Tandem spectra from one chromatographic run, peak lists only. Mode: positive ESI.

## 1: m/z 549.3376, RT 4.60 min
93.0727:15 95.0883:21 105.0728:12 126.0257:100 145.1057:12 157.1057:27 169.1059:12 183.1224:17 199.1547:13 208.0703:14 209.1382:22 211.1543:16 225.1704:16 227.1496:23 235.1539:16 317.2355:31 335.2466:58 353.2556:12 460.2647:95 478.2764:90 496.2863:90 514.2978:18

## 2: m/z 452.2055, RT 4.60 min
55.0198:4 79.0564:4 85.0308:3 89.0619:3 93.0727:5 103.0573:43 106.0443:6 107.0523:13 121.0684:7 123.0476:17 131.0530:81 142.0632:3 149.0642:100 177.0600:8 181.0911:8 208.0977:4 209.0872:43

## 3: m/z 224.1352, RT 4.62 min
58.0671:13 59.0511:9 60.0828:11 72.9391:2 73.0669:16 77.0408:3 79.0566:27 91.0569:15 93.0726:69 95.0519:4 103.0571:3 105.0476:3 113.9671:6 119.0530:7 121.0684:22 131.1110:2 141.9630:3 155.9796:4 159.9733:3 165.0595:37 200.9786:4 224.1346:100

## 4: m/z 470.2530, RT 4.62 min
97.0314:4 119.0527:12 147.0484:100 170.1602:3 309.1056:26

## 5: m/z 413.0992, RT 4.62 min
71.0148:7 97.0313:54 107.0525:58 113.0263:14 125.0272:100 139.0432:7 149.0280:18 153.0226:34 165.0232:31 183.0348:9 215.0771:14 242.0645:10 243.0729:16 251.0643:5 271.0682:44 277.0428:30 283.0680:6 289.0800:16 301.0791:15 367.0924:9 395.0879:28 413.0987:100

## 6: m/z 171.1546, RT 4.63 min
55.0561:28 69.0718:5 71.9313:4 72.0465:100 77.8990:3 81.0723:4 83.0880:30 89.0735:80 89.9426:14 93.0725:6 107.9534:8 111.0474:3 111.0836:18 125.0999:14 130.9704:9 148.9814:14 153.0952:7 171.1540:95

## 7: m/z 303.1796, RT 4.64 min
120.0842:6 121.0921:5 124.0795:33 134.1002:4 137.0640:5 138.0953:8 180.1072:100 303.1783:5

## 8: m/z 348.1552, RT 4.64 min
67.0563:5 81.0722:6 93.0728:5 95.0885:8 101.0634:5 107.0523:13 107.0888:8 109.0681:13 121.1050:5 123.0477:13 136.0659:59 169.0909:7 207.0854:7 221.1022:16 225.0985:10 234.0126:5 242.1104:19 249.0970:21 267.1097:35 295.1049:100 295.1354:9 313.1158:20

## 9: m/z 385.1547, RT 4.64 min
120.0845:5 121.0922:3 124.0794:24 138.0952:6 180.1072:100 303.1793:35

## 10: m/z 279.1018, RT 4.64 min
57.0717:5 81.0727:2 121.0318:3 149.0278:65 173.0559:3 198.8635:2 201.0524:29 205.0918:3 219.0426:3 219.0634:42 279.1013:100

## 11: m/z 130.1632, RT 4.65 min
57.0718:8 70.0672:2 74.0257:10 74.0986:11 78.0010:4 84.0833:4 85.0672:3 86.0985:2 87.0067:12 87.0114:2 88.1147:50 89.9427:2 113.9668:3 130.1629:100

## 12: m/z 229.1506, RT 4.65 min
55.0562:10 67.0563:37 69.0721:11 79.0566:12 81.0723:52 83.0880:9 91.0569:18 93.0726:12 95.0884:11 97.0677:12 105.0731:29 107.0886:11 109.1044:19 119.0890:29 121.1046:16 123.1204:23 129.0736:9 147.1212:81 157.1058:17 165.1323:34 175.1167:19 229.1500:100

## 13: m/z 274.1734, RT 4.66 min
81.0722:7 101.0627:53 107.0887:9 109.0680:13 111.0472:37 111.0837:45 113.0630:79 119.0891:9 123.1205:17 147.1210:15 151.1163:30 165.1322:7 169.1274:18 175.1166:28 183.1428:8 193.1280:61 203.1127:12 211.1388:29 221.1237:39 239.1347:100 257.1458:65 274.1723:23

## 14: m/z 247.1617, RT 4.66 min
67.0563:23 69.0719:9 79.0565:8 81.0723:36 91.0569:18 93.0728:6 95.0883:7 97.0678:8 105.0731:18 107.0887:8 109.0681:7 109.1044:10 119.0891:21 121.1049:13 123.1205:15 133.1052:6 147.1212:61 157.1060:19 165.1324:22 175.1169:19 193.1282:13 229.1502:100

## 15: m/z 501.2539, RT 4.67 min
107.0524:23 136.0798:15 154.0909:5 200.1128:4 212.1134:5 226.1293:7 254.1248:7 260.1360:5 272.1360:100 366.1806:20 501.2520:12

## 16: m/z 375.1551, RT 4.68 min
55.0197:8 79.0565:8 81.0359:8 91.0570:54 95.0520:9 105.0370:17 107.0524:15 109.0680:14 119.0527:100 123.0841:9 135.0480:10 137.0638:28 147.0486:20 151.0437:74 151.0797:52 153.0591:9 161.0644:7 178.0679:25 179.0758:43 195.0712:8 196.0791:16 205.0921:9

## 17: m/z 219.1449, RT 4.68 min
91.0568:3 93.0725:4 107.0523:10 109.0677:3 121.0684:19 123.0478:4 131.0893:6 135.0480:14 149.0644:16 149.1005:7 159.0854:4 163.0801:19 164.0879:33 177.0962:100 191.1123:6 203.1491:4 219.1444:71

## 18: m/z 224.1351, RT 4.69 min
53.0405:3 58.0671:17 60.0827:8 71.0513:11 73.0669:21 79.0565:24 91.0569:18 93.0727:69 95.0517:5 99.0470:5 103.0570:3 105.0478:3 113.9671:6 119.0526:9 121.0685:23 126.0260:16 131.1102:4 141.9629:3 159.9740:5 165.0596:33 206.0540:4 224.1346:100

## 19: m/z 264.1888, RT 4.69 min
55.0560:6 57.0356:5 67.0563:61 81.0722:12 83.0881:6 91.0571:7 95.0882:6 109.1044:62 119.0890:7 137.1005:4 147.1216:8 155.1113:15 156.8327:3 173.1223:33 193.2366:3 225.1659:3 229.1501:100

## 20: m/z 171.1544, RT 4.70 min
55.0561:27 67.9529:3 71.9314:6 72.0465:100 77.0403:3 79.0564:4 83.0878:34 89.0735:82 89.9424:15 93.0727:12 107.0888:7 107.9533:6 111.0839:19 125.0998:11 130.9701:11 148.9817:24 171.1541:93

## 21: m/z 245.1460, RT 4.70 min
55.0561:9 67.0564:15 69.0719:17 79.0565:26 81.0723:23 91.0569:28 93.0726:38 95.0884:14 107.0886:18 111.1200:8 117.0735:7 119.0890:15 121.1048:73 135.1210:21 139.1159:31 145.1055:16 163.1162:23 168.1149:9 181.1278:10 185.1226:13 227.1337:25 245.1453:100

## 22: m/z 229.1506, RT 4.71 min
55.0562:6 67.0563:41 79.0565:7 81.0722:39 91.0569:15 95.0886:6 97.0678:10 105.0731:19 107.0888:7 109.0683:7 109.1044:32 119.0892:18 121.1048:10 123.1205:15 133.1048:7 147.1212:58 157.1053:13 165.1323:27 173.1221:8 175.1169:14 193.1284:7 229.1501:100

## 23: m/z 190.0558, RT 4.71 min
116.0532:14 144.0490:16 162.0597:100 190.0554:61

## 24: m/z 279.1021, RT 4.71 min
57.0717:2 121.0317:2 149.0277:62 173.0569:7 183.0417:2 201.0523:28 204.0491:2 219.0632:39 233.1223:2 255.8911:2 279.1014:100

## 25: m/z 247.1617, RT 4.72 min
57.0354:5 67.0563:49 69.0719:6 79.0564:7 81.0724:30 91.0570:10 93.0726:8 95.0885:7 105.0731:12 109.1045:38 119.0891:15 121.1047:6 123.1205:11 129.0732:8 147.1214:46 155.1115:9 157.1058:9 165.1324:18 173.1224:15 175.1171:12 193.1283:10 229.1504:100

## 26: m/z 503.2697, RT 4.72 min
107.0524:24 138.0955:23 154.0908:6 200.1129:3 212.1131:5 254.1250:7 257.1124:3 260.1352:5 272.1361:100 366.1805:18 397.2240:4 503.2690:11

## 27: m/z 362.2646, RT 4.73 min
55.0561:33 67.0564:50 69.0719:42 79.0566:55 81.0723:100 91.0572:32 93.0726:55 95.0518:40 95.0883:35 105.0729:28 107.0887:31 109.1043:27 119.0890:30 121.1049:31 123.0839:30 137.1002:70 147.1213:26 173.1227:50 211.1377:28 273.1929:30 291.2037:82 309.2148:96

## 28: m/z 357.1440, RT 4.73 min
79.0564:3 117.0733:3 122.0403:3 137.0638:100 143.0535:7 151.0435:13 327.1323:9 357.1424:24

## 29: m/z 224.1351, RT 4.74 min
56.9440:2 58.0671:12 60.0828:9 71.0513:5 72.9391:2 73.0669:8 77.0406:3 79.0566:22 91.0569:18 93.0726:72 95.0519:5 105.0478:3 113.9671:7 119.0527:9 121.0684:21 126.0258:5 141.9628:3 155.9788:3 159.9737:5 165.0593:37 200.9785:3 224.1346:100

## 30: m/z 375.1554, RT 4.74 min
81.0358:8 107.0523:9 115.0571:5 129.0736:9 133.1050:4 137.0638:51 143.0534:5 147.0859:5 151.0436:100 157.0695:11 175.0801:5 189.0968:12 191.0758:8 203.0758:21 205.0922:6 219.1808:18 221.0874:5 233.0888:5 321.1219:5 327.1325:5 339.1341:6 357.1437:5

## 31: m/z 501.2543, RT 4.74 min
94.0679:4 107.0522:34 136.0797:29 154.0906:9 200.1131:4 212.1130:5 254.1247:11 260.1358:5 272.1358:100 366.1802:35 501.2513:9

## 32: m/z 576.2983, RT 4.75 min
103.0573:4 105.0725:5 119.0521:4 131.0530:12 133.0683:5 137.0638:100 147.0483:6 151.0797:14 161.0645:10 163.0804:16 175.0806:10 189.0971:5 195.0866:4 221.0636:4 227.1134:5 287.1349:8 311.1382:5 325.1521:4 351.1688:6 369.1808:4 475.2238:5 493.2338:5

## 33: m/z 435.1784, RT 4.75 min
65.0406:8 79.0565:7 107.0524:23 117.0733:9 145.0690:10 147.0482:7 153.0596:6 161.0652:8 167.0752:41 172.0571:6 173.0645:8 175.1914:6 181.0550:100 187.0809:10 194.9294:6 201.0605:7 233.0876:44 235.1050:6 263.0995:9 387.1522:7 399.1543:6 417.1682:24

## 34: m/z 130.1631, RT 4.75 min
57.0719:8 58.0665:2 68.9954:2 74.0259:12 74.0987:9 78.0010:5 84.0834:6 85.0672:2 87.0066:18 88.1147:49 89.9423:2 103.0576:3 113.9672:3 115.9360:2 130.1630:100

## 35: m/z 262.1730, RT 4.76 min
57.0354:39 81.0722:8 85.0675:5 97.0675:5 99.0835:90 106.0686:17 107.0885:10 109.0684:9 111.0837:11 113.0631:42 121.1046:10 123.0838:6 125.1002:5 127.0792:100 163.1172:6 167.1121:6 181.1270:5 185.1228:13 199.2267:5 209.1235:8 227.1346:13 245.1444:6

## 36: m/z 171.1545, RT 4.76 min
55.0561:25 61.9540:3 63.0544:3 69.0719:6 71.9316:4 72.0465:100 83.0879:36 87.0872:3 89.0735:92 89.9426:11 93.0728:7 107.0888:7 107.9535:6 111.0841:19 125.0998:12 130.9703:12 148.9816:22 153.0954:5 171.1541:95

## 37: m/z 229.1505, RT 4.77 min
55.0561:14 57.0354:26 59.0511:14 67.0563:100 81.0723:39 83.0880:12 85.0673:11 91.0569:13 95.0884:15 107.0887:20 109.0681:57 109.1044:93 119.0890:14 123.0839:12 123.1206:14 135.0844:19 137.1001:10 155.1109:15 169.0905:14 173.1224:34 193.1282:16 229.1501:73

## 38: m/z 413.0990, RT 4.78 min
79.0562:5 82.9131:5 97.0312:29 107.0523:9 113.0266:48 125.0270:51 153.0228:65 157.8721:5 163.0437:10 165.0234:43 167.0763:8 183.0343:10 203.0372:6 259.0319:6 271.0680:9 277.0420:100 289.0792:17 301.0813:10 304.3072:6 406.0024:6 413.0984:80

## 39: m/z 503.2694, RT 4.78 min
94.0679:3 107.0523:26 138.0955:26 154.0908:6 200.1130:4 212.1130:4 254.1250:8 260.1355:5 272.1359:100 366.1803:23 503.2686:11

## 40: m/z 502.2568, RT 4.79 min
79.0567:6 91.0568:5 94.0681:11 107.0523:76 108.0557:13 136.0798:70 137.0831:14 154.0905:17 200.1128:6 212.1145:5 254.1253:6 255.1273:6 258.1169:5 260.1357:15 261.1383:8 261.9903:4 272.1360:100 273.1396:60 366.1795:50 367.1840:49 499.2105:4 502.2610:6

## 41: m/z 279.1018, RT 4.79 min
57.0718:4 121.0319:4 129.0735:2 149.0278:72 173.0570:6 201.0522:34 219.0632:48 279.1015:100

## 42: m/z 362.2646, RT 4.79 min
55.0561:27 67.0563:47 69.0720:48 71.0513:32 79.0565:50 81.0723:74 91.0568:29 93.0726:44 95.0521:28 95.0883:35 97.0677:68 107.0888:35 109.0679:36 119.0891:30 121.1046:28 137.1003:43 195.1438:33 213.1545:34 251.1719:53 273.1923:33 291.2036:100 309.2147:62

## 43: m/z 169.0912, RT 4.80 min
57.0353:5 67.0563:6 69.0356:6 72.9939:6 77.9435:5 79.0565:19 81.0723:86 83.0517:7 95.0884:8 97.0504:5 109.0682:100 111.0474:32 123.0842:59 127.0791:9 141.0581:9 141.1434:7 151.0794:7 163.9591:5 169.0912:18

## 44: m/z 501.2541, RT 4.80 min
79.0567:4 94.0679:6 107.0522:54 120.0841:4 136.0798:53 154.0905:17 226.1292:4 254.1245:5 257.1127:4 260.1361:10 272.1360:100 366.1342:4 366.1802:61 501.2563:13

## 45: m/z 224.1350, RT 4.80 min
53.0404:3 56.9440:3 58.0670:14 60.0828:9 71.0512:4 79.0565:22 91.0569:19 93.0726:66 95.0516:3 103.0574:3 105.0478:4 113.9670:6 119.0527:6 121.0684:19 126.0260:4 141.9630:4 155.9795:2 159.9740:5 165.0595:36 200.9774:3 224.1347:100

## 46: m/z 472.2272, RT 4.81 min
79.0565:7 94.0677:9 107.0523:100 123.0476:4 136.0799:5 154.0908:18 186.0969:6 198.0979:5 200.1129:11 258.1201:19 259.1263:5 260.1357:18 292.1416:3 306.1569:7 364.1644:4 365.1727:5 366.1800:28 472.2254:49

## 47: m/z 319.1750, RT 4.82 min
79.0566:4 106.0684:14 108.0838:4 124.0795:8 132.0847:6 134.0642:11 135.0720:6 136.0797:4 148.0800:100 149.0877:4 166.0912:92 176.0760:5 194.0868:41 214.0928:3 256.1042:8 259.1515:4 273.1676:27 291.1787:5 301.1631:19 302.1100:6 319.1739:7

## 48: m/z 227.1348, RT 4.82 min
67.0562:8 81.0723:13 83.0514:8 93.0727:10 95.0519:10 95.0883:12 105.0728:11 107.0886:16 109.0682:25 111.0472:14 113.0628:13 121.1049:33 123.0841:100 135.0842:14 145.1052:8 149.1008:26 163.1166:16 167.1115:9 169.0910:49 191.1122:17 209.1228:12 227.1328:10

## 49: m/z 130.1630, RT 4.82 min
57.0718:7 59.9365:2 74.0259:9 74.0986:9 78.0011:4 84.0832:5 85.0674:3 87.0066:13 88.1147:55 95.1051:2 103.0571:2 113.9662:3 130.1629:100

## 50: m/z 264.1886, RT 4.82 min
55.0561:7 57.0355:6 59.0511:6 67.0563:72 71.0513:4 81.0723:10 83.0880:7 85.0672:4 91.0570:4 95.0883:6 109.1045:90 119.0891:6 155.1112:19 173.1224:39 229.1501:100

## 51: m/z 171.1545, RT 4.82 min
55.0562:24 65.0158:3 69.0718:5 69.9354:3 71.9314:3 72.0465:91 83.0881:29 84.9565:3 89.0736:82 89.9426:7 93.0728:7 107.9535:5 111.0835:16 125.0999:12 125.1082:3 130.9704:13 147.1603:3 148.9814:10 171.1540:100

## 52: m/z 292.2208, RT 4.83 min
55.0562:15 67.0563:18 69.0720:17 71.0513:50 79.0565:19 81.0722:15 87.0467:28 91.0571:11 93.0727:18 95.0518:10 95.0882:25 99.0471:100 111.0837:21 115.0423:17 117.0580:54 119.0893:11 123.0840:25 139.0794:28 157.0907:12 161.1369:10 221.1592:36 239.1711:33

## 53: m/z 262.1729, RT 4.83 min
55.0197:8 57.0354:10 67.0562:15 81.0722:9 83.0516:16 93.0728:10 99.0831:17 107.0885:8 109.1043:13 111.0473:56 111.0837:21 121.1045:10 127.0791:17 135.1208:12 145.1053:9 153.1320:18 163.1165:36 181.1275:41 191.1121:42 200.2058:10 209.1234:24 227.1342:100

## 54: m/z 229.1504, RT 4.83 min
55.0561:10 57.0355:23 67.0563:99 81.0722:47 83.0879:9 85.0674:9 91.0568:10 95.0883:15 107.0887:20 109.0681:63 109.1044:100 119.0891:12 123.0839:17 123.1208:13 135.0849:19 137.0998:8 147.1211:9 155.1109:15 169.0909:17 173.1223:34 193.1282:13 229.1495:59

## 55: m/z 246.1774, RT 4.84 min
67.0563:6 81.0723:32 83.0879:7 85.0673:17 107.0887:20 109.0680:100 109.1047:7 111.0474:12 123.0842:21 123.1207:23 125.0998:7 135.0845:41 141.0952:9 165.1322:10 169.0909:65 175.1170:11 183.1435:15 192.1157:7 193.1282:43 211.1388:24 229.1141:13 229.1493:21

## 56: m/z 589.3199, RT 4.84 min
136.0797:20 164.0748:18 180.1069:7 210.1203:4 211.1286:9 225.1455:6 283.1522:4 343.1752:100 464.2292:5 466.2469:4 589.3174:39

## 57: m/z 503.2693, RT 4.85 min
94.0680:5 107.0523:38 138.0954:39 154.0905:10 200.1131:6 212.1134:6 254.1249:8 260.1356:10 272.1358:100 366.1802:38 503.2682:11

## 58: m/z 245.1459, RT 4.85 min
55.0197:12 55.0561:13 67.0563:30 79.0565:14 81.0722:19 83.0516:47 83.0880:14 93.0728:22 107.0887:13 109.1044:20 111.0473:100 111.0838:32 121.1048:18 135.1206:17 145.1057:15 153.1321:36 163.1164:63 173.1010:12 181.1277:75 191.1122:88 209.1231:29 227.1342:98

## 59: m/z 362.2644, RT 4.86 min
55.0561:30 67.0563:37 69.0720:32 79.0565:33 81.0723:74 91.0569:19 93.0726:36 95.0883:27 97.0677:38 97.1042:20 107.0887:26 109.0681:27 109.1042:25 121.1046:22 123.0840:21 137.1001:39 147.0486:26 147.1214:19 173.1223:40 273.1930:31 291.2036:100 309.2148:74

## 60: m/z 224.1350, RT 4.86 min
53.0405:3 56.9441:3 58.0671:15 60.0827:8 79.0565:22 91.0568:19 93.0727:73 95.0518:4 97.9717:3 105.0477:5 113.9669:8 119.0527:11 121.0684:23 126.0250:4 141.9626:6 155.9794:4 159.9740:6 165.0594:39 177.9616:3 224.1346:100

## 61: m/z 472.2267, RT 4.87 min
79.0564:7 94.0678:10 95.0524:3 107.0523:100 119.0532:3 136.0797:5 147.0492:4 154.0908:20 186.0968:7 198.0972:8 200.1128:10 258.1201:18 260.1362:17 272.1366:3 306.1570:10 364.1687:4 365.1728:7 366.1801:39 437.1344:4 472.2246:41

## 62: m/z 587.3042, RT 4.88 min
136.0796:20 164.0753:20 180.1069:4 211.1292:8 225.1448:5 269.1366:3 343.1748:100 464.2306:6 465.2401:6 587.3037:36

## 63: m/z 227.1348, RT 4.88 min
55.0198:23 67.0563:32 79.0565:18 81.0724:17 83.0516:54 93.0727:25 97.0677:12 107.0885:20 109.1045:16 111.0474:100 111.0839:27 119.0892:12 121.1046:29 123.0843:28 135.1206:25 145.1059:21 153.1317:42 163.1166:56 173.1012:16 181.1277:61 191.1124:44 227.1335:28

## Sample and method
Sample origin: Mus musculus
MS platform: Q Exactive
Title: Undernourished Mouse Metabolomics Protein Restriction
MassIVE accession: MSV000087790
